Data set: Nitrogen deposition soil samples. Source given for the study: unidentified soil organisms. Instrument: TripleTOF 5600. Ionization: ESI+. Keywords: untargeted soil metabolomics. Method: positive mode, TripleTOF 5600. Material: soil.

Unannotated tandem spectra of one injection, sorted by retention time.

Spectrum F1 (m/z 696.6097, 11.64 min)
294.242:56 304.300:47 381.374:122 384.370:81 526.444:54 540.453:138 619.574:44 619.619:199 637.601:90 637.635:180 642.579:60 647.630:113 647.654:75 660.601:236 665.637:46 678.598:999 696.601:840

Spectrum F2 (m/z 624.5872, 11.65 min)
237.085:40 272.251:65 306.287:46 306.313:57 325.279:59 327.285:59 334.343:72 337.270:84 339.297:193 352.353:117 363.286:56 557.247:93 561.566:47 588.578:79 589.520:374 589.563:103 606.581:999 607.516:65 624.580:696

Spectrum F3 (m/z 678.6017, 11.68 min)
89.066:17 133.094:21 151.068:52 258.215:29 276.237:20 277.221:60 291.233:62 297.200:10 436.375:13 549.497:106 642.593:15 642.609:46 660.510:31 660.575:147 661.438:124 664.583:240 678.596:999

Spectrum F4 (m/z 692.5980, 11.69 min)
71.088:23 74.100:27 75.046:57 151.061:537 152.062:115 285.275:58 303.281:199 336.333:51 513.525:219 563.514:98 674.591:36 674.633:72 674.674:126 692.607:999

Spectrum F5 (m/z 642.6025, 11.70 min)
294.312:81 312.292:35 312.321:242 330.297:77 352.314:33 360.335:60 606.549:35 606.581:72 624.589:792 642.596:999

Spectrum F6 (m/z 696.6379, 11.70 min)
384.386:54 619.602:61 637.635:103 660.582:42 661.553:85 664.589:238 678.593:999 678.665:85 679.592:85

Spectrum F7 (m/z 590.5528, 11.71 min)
89.060:123 111.044:112 129.056:88 133.085:165 155.070:142 165.089:75 173.080:262 177.108:43 201.111:85 227.126:78 247.205:134 291.234:177 304.300:246 308.288:53 317.252:76 373.185:258 388.367:42 447.261:158 562.550:42 572.550:85 572.569:43 573.284:999 573.382:174 573.405:359 574.274:51 574.298:47 574.392:51 590.549:878

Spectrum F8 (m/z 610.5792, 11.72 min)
73.048:95 97.102:50 147.068:51 148.062:52 221.084:189 222.086:83 266.285:61 266.995:282 268.000:78 281.050:156 282.049:143 284.293:125 311.258:47 311.299:47 325.275:148 355.069:756 356.072:480 371.095:41 400.981:106 438.430:44 450.425:68 560.546:57 574.540:57 575.500:166 578.549:904 592.560:999 593.568:52 610.582:321

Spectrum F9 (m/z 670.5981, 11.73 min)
81.068:44 105.068:151 109.100:51 278.252:82 280.266:55 304.261:86 346.318:92 358.302:62 386.329:323 387.331:65 388.339:81 388.363:65 403.365:148 591.474:100 591.505:120 602.530:40 602.554:363 634.578:310 634.595:124 650.441:42 652.559:336 652.583:377 652.600:357 652.630:126 670.590:999

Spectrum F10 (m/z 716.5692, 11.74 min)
105.072:64 131.084:53 164.093:251 309.285:73 358.309:157 375.336:120 384.329:384 385.329:81 386.337:264 399.333:114 401.354:352 403.354:104 403.381:62 417.388:42 639.583:758 657.555:106 657.596:422 663.571:253 663.599:240 667.600:360 667.633:147 681.596:999 681.652:81 685.612:163 685.636:54 690.509:122 690.537:150 690.573:109 699.589:55 699.613:766 716.576:249

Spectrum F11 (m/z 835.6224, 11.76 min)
116.969:79 195.036:999 575.518:65 663.572:703 663.601:293 663.651:70 667.603:235 835.622:539

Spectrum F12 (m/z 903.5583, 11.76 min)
503.238:21 537.241:59 538.260:59 538.298:14 565.237:92 565.273:14 607.251:63 624.261:15 625.261:283 799.542:29 885.504:36 885.543:82 885.580:106 903.554:999

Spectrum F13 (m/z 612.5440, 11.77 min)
95.085:62 107.049:88 109.099:67 147.077:39 149.134:78 163.144:82 193.085:59 223.125:32 266.996:70 267.999:140 271.233:35 284.044:108 356.070:323 357.069:363 402.976:129 577.520:229 580.546:206 612.538:999

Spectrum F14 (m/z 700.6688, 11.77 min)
358.309:189 375.332:89 384.325:351 386.340:237 401.348:244 403.367:104 641.590:561 664.568:55 665.593:999 682.616:51 683.604:262 700.663:477

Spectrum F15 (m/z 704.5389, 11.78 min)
150.076:65 164.091:51 357.308:46 384.327:85 385.327:223 386.337:301 387.343:290 388.345:157 401.353:97 402.354:179 403.359:149 404.360:145 405.377:69 575.510:44 641.585:65 666.613:74 667.583:45 668.602:786 669.615:999 669.667:45 686.623:62 687.630:319 702.386:44 704.543:595

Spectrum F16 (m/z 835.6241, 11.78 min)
116.966:52 134.982:54 195.036:999 575.486:91 575.518:81 664.447:43 667.615:109 704.593:56 704.635:257 835.622:693

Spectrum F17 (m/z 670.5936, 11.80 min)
105.069:30 261.226:125 262.256:63 298.275:34 387.328:301 387.349:152 388.350:38 404.365:156 591.475:141 634.560:390 641.581:147 652.573:272 652.597:396 670.585:999

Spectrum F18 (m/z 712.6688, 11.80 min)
131.090:45 355.302:101 384.323:182 386.343:360 401.355:152 403.364:164 484.482:137 645.613:65 648.634:43 649.680:50 663.639:58 667.603:999 667.661:198 677.514:44 678.621:88 681.653:162 694.572:104 694.617:89 712.671:529

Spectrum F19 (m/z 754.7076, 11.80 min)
74.099:64 88.115:93 114.127:262 329.231:45 381.377:287 381.395:145 645.580:188 645.617:999 645.648:533 663.635:604 663.656:668 681.632:900 681.656:677

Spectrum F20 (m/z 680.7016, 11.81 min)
100.113:63 355.371:91 364.361:85 366.380:44 381.381:218 383.395:55 551.339:41 607.387:69 621.601:82 621.634:434 644.623:49 645.627:999 663.452:137 663.641:240 663.666:65

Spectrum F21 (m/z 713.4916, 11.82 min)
105.069:94 106.074:41 163.073:43 355.298:42 384.327:349 385.333:105 386.340:215 387.342:197 401.348:143 401.368:85 402.348:45 403.361:139 404.373:54 414.368:326 431.392:65 431.407:56 466.459:527 484.471:309 659.598:92 667.637:58 668.582:120 668.613:339 668.644:150 677.586:46 677.652:46 695.638:999 713.500:155

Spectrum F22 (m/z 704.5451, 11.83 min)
164.093:128 385.325:25 386.335:29 387.341:16 388.346:14 402.356:14 403.363:17 404.370:14 575.522:6 666.596:8 668.598:70 668.634:17 669.611:74 686.618:12 687.632:33 704.542:999

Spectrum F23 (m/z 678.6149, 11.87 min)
81.068:115 85.101:197 87.048:239 89.058:362 97.099:252 119.047:140 133.089:295 147.078:310 247.201:134 291.241:582 335.251:78 335.264:156 549.490:999 580.540:616 660.520:438 660.587:329 661.461:767

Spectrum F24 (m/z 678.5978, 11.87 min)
89.059:28 133.085:11 165.088:19 291.227:58 549.457:46 549.495:34 661.435:74 661.471:13 661.625:150 678.588:999

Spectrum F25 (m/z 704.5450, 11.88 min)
164.093:149 356.302:7 385.319:6 385.334:11 386.334:35 387.346:27 388.348:16 402.358:18 403.356:22 404.370:15 405.371:9 641.611:13 666.595:6 668.604:57 668.648:6 669.618:127 686.604:17 687.638:48 704.544:999

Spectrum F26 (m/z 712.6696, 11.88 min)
164.093:69 294.283:59 355.306:57 381.387:51 382.380:68 384.328:266 385.338:59 386.339:414 401.356:242 403.373:156 466.468:65 484.472:114 578.560:42 644.542:132 645.643:55 649.650:264 663.627:67 667.617:999 667.670:89 681.629:85 681.679:51 694.615:353 695.606:57 704.535:149 704.563:92 704.636:201 712.675:443

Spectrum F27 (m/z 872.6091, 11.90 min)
533.254:320 534.258:456 592.268:236 593.270:999 594.278:926

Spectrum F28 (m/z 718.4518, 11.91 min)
355.300:46 384.326:412 401.352:330 665.596:999 683.606:216 701.617:443

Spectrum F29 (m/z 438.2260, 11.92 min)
91.055:358 105.068:236 107.048:399 107.967:76 119.085:53 133.066:390 145.067:58 163.070:201 163.078:93 181.084:130 197.094:51 235.119:74 297.149:293 353.135:999

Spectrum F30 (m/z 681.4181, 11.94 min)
100.113:51 364.357:109 381.383:398 645.627:999 663.637:311 681.419:184

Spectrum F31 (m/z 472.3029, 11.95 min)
89.059:148 100.111:999 455.327:545

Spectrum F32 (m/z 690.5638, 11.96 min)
80.052:999 80.948:112 81.069:56 107.051:129 164.097:479 181.086:168 308.305:438 339.286:460 385.332:245 593.561:608

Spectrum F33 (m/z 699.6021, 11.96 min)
105.072:48 131.091:41 221.085:53 382.303:150 384.325:290 386.342:116 399.325:70 399.342:71 400.339:95 401.351:118 401.378:71 417.376:97 618.527:88 619.532:265 645.611:120 663.585:999 663.622:46 681.557:93 681.624:370 681.655:216

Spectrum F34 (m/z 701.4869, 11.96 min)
355.300:69 384.327:444 401.353:370 665.596:999 683.608:209

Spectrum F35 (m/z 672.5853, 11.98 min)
91.055:47 120.084:100 131.092:98 133.069:56 181.090:115 280.263:61 309.280:43 310.270:322 327.297:66 328.324:155 342.334:45 344.323:215 344.339:102 360.324:139 370.291:47 372.327:94 388.314:96 389.358:96 395.178:97 622.562:61 636.585:62 654.531:187 654.585:999 655.600:375

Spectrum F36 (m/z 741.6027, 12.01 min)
381.371:82 381.385:95 382.389:209 645.627:222 646.632:999 646.719:49 664.645:600 681.651:102 682.635:372 682.654:584 741.607:307

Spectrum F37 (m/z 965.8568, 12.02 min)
364.360:56 382.387:92 384.311:69 384.323:242 401.350:294 639.572:446 645.630:45 646.630:501 646.654:224 647.622:374 647.656:172 664.608:76 664.640:83 664.663:45 665.592:999 665.654:137 723.634:127 929.893:206 947.868:353 947.906:163

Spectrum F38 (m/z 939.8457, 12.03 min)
358.309:183 375.336:126 384.323:129 401.352:129 639.578:999 921.833:187 939.839:857

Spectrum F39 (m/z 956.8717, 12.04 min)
358.308:96 375.336:91 384.327:113 401.353:126 639.582:999 921.810:89 921.844:108 939.843:724 940.829:61

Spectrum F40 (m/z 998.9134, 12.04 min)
358.315:176 375.340:147 384.329:76 401.354:148 639.578:999 639.603:66 639.635:55 667.624:50 681.577:45 921.832:132 939.838:510 939.866:452 961.791:134 961.840:383 981.844:231 998.901:500
